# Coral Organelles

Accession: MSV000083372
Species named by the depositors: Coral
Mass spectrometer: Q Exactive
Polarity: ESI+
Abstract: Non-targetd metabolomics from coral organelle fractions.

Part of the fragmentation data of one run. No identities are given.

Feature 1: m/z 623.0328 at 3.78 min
289.9424 10 | 290.9260 4 | 291.9406 4 | 331.9518 12 | 333.9483 5 | 351.9584 9 | 353.9526 4 | 373.9620 4 | 391.9748 5 | 393.9689 24 | 395.9655 5 | 413.9736 16 | 415.9709 12 | 455.9862 19 | 457.9843 5 | 475.9927 20 | 477.9886 40 | 478.9884 4 | 540.0056 100 | 541.0086 12 | 558.0171 34 | 623.0328 87

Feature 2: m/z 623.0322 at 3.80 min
125.9920 4 | 269.9361 6 | 289.9416 7 | 291.9382 5 | 329.9563 6 | 331.9528 12 | 351.9602 9 | 353.9550 5 | 373.9633 6 | 393.9692 24 | 413.9751 16 | 415.9718 15 | 455.9881 22 | 457.9820 8 | 475.9916 24 | 477.9887 45 | 478.9880 5 | 540.0045 100 | 541.0078 12 | 558.0164 33 | 559.0176 5 | 623.0300 89

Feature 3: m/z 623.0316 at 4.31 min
125.9911 4 | 287.9457 5 | 289.9439 6 | 290.9258 4 | 291.9376 4 | 331.9514 11 | 351.9575 8 | 353.9516 4 | 373.9625 6 | 393.9695 21 | 395.9633 4 | 413.9756 12 | 415.9707 15 | 455.9846 16 | 457.9814 6 | 475.9928 21 | 477.9872 42 | 478.9875 4 | 540.0048 95 | 541.0081 10 | 558.0144 34 | 623.0302 100

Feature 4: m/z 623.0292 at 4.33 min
287.9477 5 | 289.9395 8 | 290.9266 4 | 291.9370 5 | 329.9568 5 | 331.9510 14 | 351.9563 7 | 353.9545 5 | 373.9612 6 | 393.9669 24 | 395.9648 6 | 413.9740 18 | 415.9702 14 | 455.9841 20 | 457.9804 6 | 475.9918 25 | 477.9866 45 | 478.9848 5 | 540.0031 100 | 541.0030 14 | 558.0131 32 | 623.0291 87

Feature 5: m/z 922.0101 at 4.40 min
98.0610 5 | 138.0900 5 | 164.1073 6 | 190.1268 4 | 195.1124 13 | 273.1086 4 | 463.5098 4 | 508.8093 5 | 599.3482 4 | 644.0099 4 | 702.1103 4 | 714.9692 5 | 753.6734 7 | 877.5005 4 | 887.7075 4 | 898.1334 4 | 902.7536 5 | 905.0014 4 | 909.1750 4 | 912.5367 4 | 917.8021 5 | 922.0157 100

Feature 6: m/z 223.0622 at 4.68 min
97.9921 20 | 99.0131 26 | 111.0824 19 | 114.9658 20 | 121.0851 30 | 148.0518 27 | 150.0185 24 | 169.0355 46 | 181.9203 26 | 190.9989 37 | 207.0360 100 | 209.0116 69 | 210.0074 22 | 210.9872 19 | 214.9877 32

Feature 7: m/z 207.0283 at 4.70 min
109.0676 1 | 121.0301 19 | 122.0358 2 | 146.0595 1 | 149.0227 100 | 150.0286 11 | 151.0364 1

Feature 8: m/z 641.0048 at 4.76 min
139.1377 15 | 277.1230 10 | 306.9409 11 | 332.9914 12 | 343.1869 10 | 515.4683 11 | 539.1205 11 | 541.0356 12 | 581.9875 13 | 586.2128 16 | 601.9472 22 | 602.0245 100 | 617.9621 11

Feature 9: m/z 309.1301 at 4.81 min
167.1039 4 | 193.0759 4 | 201.0792 14 | 219.0919 25 | 223.0854 4 | 225.1154 4 | 237.0993 100 | 238.1041 8 | 260.1117 6 | 309.1324 17

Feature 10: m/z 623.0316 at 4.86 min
269.9358 5 | 287.9454 4 | 289.9402 8 | 290.9238 4 | 291.9399 4 | 331.9524 8 | 351.9583 9 | 353.9515 4 | 373.9626 6 | 393.9705 22 | 395.9654 4 | 413.9775 14 | 415.9712 16 | 455.9879 17 | 457.9862 6 | 475.9915 22 | 477.9890 39 | 478.9849 3 | 540.0062 100 | 541.0078 13 | 558.0168 33 | 623.0316 87

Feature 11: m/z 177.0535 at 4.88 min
109.0242 2 | 121.0286 55 | 122.0386 3 | 122.0883 3 | 130.0171 2 | 134.0359 2 | 149.0219 100 | 150.0257 13 | 151.9343 2 | 153.0176 2

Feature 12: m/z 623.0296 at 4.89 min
274.9292 4 | 287.9470 5 | 289.9412 6 | 291.9385 5 | 311.9470 4 | 331.9502 12 | 351.9575 9 | 352.9396 5 | 353.9529 6 | 373.9638 4 | 393.9682 24 | 413.9731 14 | 415.9673 14 | 455.9838 19 | 457.9798 6 | 475.9894 21 | 477.9876 44 | 478.9837 6 | 540.0016 100 | 541.0026 12 | 558.0118 32 | 623.0289 93

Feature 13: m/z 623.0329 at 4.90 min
125.9907 4 | 274.9326 4 | 289.9413 5 | 290.9300 5 | 331.9507 12 | 349.9590 4 | 351.9611 6 | 353.9540 4 | 393.9680 19 | 413.9763 15 | 415.9704 13 | 416.9559 4 | 455.9857 21 | 457.9831 6 | 475.9923 22 | 477.9877 38 | 478.9907 5 | 540.0042 100 | 541.0068 14 | 558.0134 31 | 559.0143 5 | 623.0319 97

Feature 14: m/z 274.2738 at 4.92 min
102.0864 6 | 106.0836 11 | 120.0851 4 | 149.0180 4 | 173.0085 4 | 190.0657 6 | 212.2363 7 | 213.2452 5 | 215.0597 4 | 230.2475 5 | 255.2530 4 | 256.2568 20 | 257.2029 4 | 274.2714 100

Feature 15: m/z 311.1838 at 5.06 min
101.0222 5 | 109.0288 4 | 111.0405 10 | 121.1003 5 | 135.0382 5 | 139.0726 7 | 153.0530 18 | 169.0278 5 | 177.0882 7 | 181.1254 12 | 183.1340 5 | 190.9624 6 | 191.0308 8 | 191.1129 14 | 192.8948 4 | 193.0810 6 | 195.1061 8 | 209.1171 100 | 210.1202 12 | 220.0049 5 | 226.8168 5 | 237.1087 21

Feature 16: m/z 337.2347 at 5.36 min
121.0271 6 | 127.0356 8 | 139.0721 8 | 142.0667 7 | 149.0690 10 | 166.8557 7 | 177.0811 7 | 177.1528 7 | 187.1442 6 | 213.1164 6 | 215.0253 7 | 232.8730 7 | 255.1472 7 | 303.1673 6 | 319.2174 7 | 331.1095 6 | 335.2109 8 | 337.2317 100

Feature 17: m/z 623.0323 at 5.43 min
289.9432 5 | 309.9522 4 | 329.9586 4 | 331.9522 9 | 333.9474 4 | 351.9581 8 | 352.9421 4 | 353.9510 5 | 393.9680 22 | 395.9638 4 | 411.9834 4 | 413.9741 13 | 415.9720 12 | 455.9854 19 | 457.9836 6 | 475.9896 24 | 477.9887 39 | 478.9862 5 | 540.0056 100 | 541.0083 14 | 558.0171 35 | 623.0311 96

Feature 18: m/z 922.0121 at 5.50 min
131.0902 5 | 135.0068 5 | 241.1221 4 | 298.1176 5 | 302.9530 5 | 361.8995 5 | 377.1612 7 | 468.8737 5 | 663.1204 5 | 880.0129 7 | 908.9133 5 | 922.0208 100

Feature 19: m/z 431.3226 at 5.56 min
99.9904 6 | 111.0770 6 | 112.9912 5 | 134.9923 6 | 135.0828 6 | 150.0657 7 | 221.0620 6 | 269.1172 5 | 284.8858 8 | 373.2428 6 | 431.3214 100

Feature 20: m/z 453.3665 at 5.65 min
109.1057 2 | 112.0757 1 | 125.0901 2 | 128.1035 2 | 163.1525 4 | 173.1312 2 | 180.1715 3 | 181.1596 1 | 192.1759 2 | 209.1973 3 | 210.1849 100 | 211.1892 15 | 219.0538 2 | 226.1801 2 | 227.2107 15 | 228.2088 4 | 229.2247 1 | 265.1344 2 | 336.2016 1 | 417.3507 2 | 418.3300 3 | 436.3603 2

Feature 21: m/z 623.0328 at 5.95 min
269.9360 5 | 287.9449 4 | 289.9409 8 | 290.9243 5 | 291.9373 5 | 311.9457 4 | 331.9527 14 | 351.9587 8 | 353.9562 4 | 393.9690 24 | 395.9658 5 | 413.9786 15 | 415.9716 15 | 455.9863 21 | 457.9820 7 | 475.9927 21 | 477.9870 38 | 478.9869 5 | 540.0057 100 | 541.0103 9 | 558.0172 28 | 623.0330 78

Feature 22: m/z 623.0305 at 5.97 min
204.9743 5 | 267.9429 4 | 269.9362 5 | 287.9480 5 | 289.9422 8 | 290.9285 5 | 291.9391 5 | 331.9557 12 | 351.9595 10 | 353.9594 4 | 393.9713 23 | 395.9663 4 | 413.9763 16 | 415.9743 15 | 455.9891 23 | 457.9861 7 | 475.9937 22 | 477.9903 35 | 478.9888 6 | 540.0112 100 | 541.0109 13 | 558.0206 32

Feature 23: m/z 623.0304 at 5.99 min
269.9332 6 | 289.9379 8 | 290.9254 6 | 329.9562 5 | 331.9498 14 | 333.9476 6 | 351.9576 11 | 353.9508 6 | 373.9615 5 | 393.9680 23 | 395.9646 5 | 413.9729 18 | 415.9707 19 | 455.9835 22 | 457.9810 7 | 475.9910 24 | 477.9865 42 | 478.9877 5 | 540.0036 100 | 541.0071 12 | 558.0117 33 | 623.0276 88

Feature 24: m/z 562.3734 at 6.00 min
104.1073 100 | 132.1000 20 | 133.1072 5 | 134.0912 5 | 166.9303 6 | 190.8490 7 | 238.2129 6 | 250.8513 5 | 250.8959 6 | 263.1959 6 | 317.1868 5 | 320.0804 6 | 452.8394 7 | 519.4143 5

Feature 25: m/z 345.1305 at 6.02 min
111.0440 2 | 121.0251 2 | 149.0204 82 | 150.0267 14 | 151.0261 2 | 189.1624 2 | 245.0775 7 | 247.0170 4 | 247.0972 3 | 257.1311 2 | 260.1039 2 | 300.9797 2 | 303.0798 100 | 304.0837 12 | 305.0825 4 | 345.1293 19

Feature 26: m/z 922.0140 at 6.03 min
197.0347 6 | 288.1767 5 | 301.8184 6 | 437.8720 5 | 604.8713 6 | 622.0322 6 | 922.0156 100

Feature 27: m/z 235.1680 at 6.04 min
95.0513 8 | 107.0480 11 | 123.0527 5 | 152.0215 7 | 171.0041 4 | 179.1058 100 | 180.1062 5 | 184.9537 6 | 222.1327 4 | 233.1872 6 | 235.1689 86

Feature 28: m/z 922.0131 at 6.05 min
262.0610 4 | 284.1230 3 | 285.1639 4 | 334.1718 3 | 354.3152 4 | 518.8301 4 | 616.0629 3 | 677.9423 3 | 757.2990 3 | 791.0127 4 | 809.1070 3 | 922.0106 100

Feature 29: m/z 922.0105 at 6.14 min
132.0164 4 | 162.0080 4 | 222.9644 5 | 249.1448 4 | 300.1556 4 | 301.0348 4 | 310.8730 4 | 440.8823 4 | 487.2139 5 | 515.1566 4 | 616.6126 4 | 622.0389 4 | 696.0637 4 | 922.0108 100

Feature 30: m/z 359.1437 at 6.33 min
105.0129 3 | 105.0367 3 | 130.0744 3 | 143.9737 3 | 144.0422 3 | 149.0236 11 | 163.0730 5 | 210.9810 3 | 213.1023 3 | 217.1252 3 | 238.9994 3 | 245.0818 3 | 270.1548 3 | 282.9493 3 | 301.2138 2 | 303.0809 17 | 304.0896 5 | 356.0232 2 | 359.1451 100
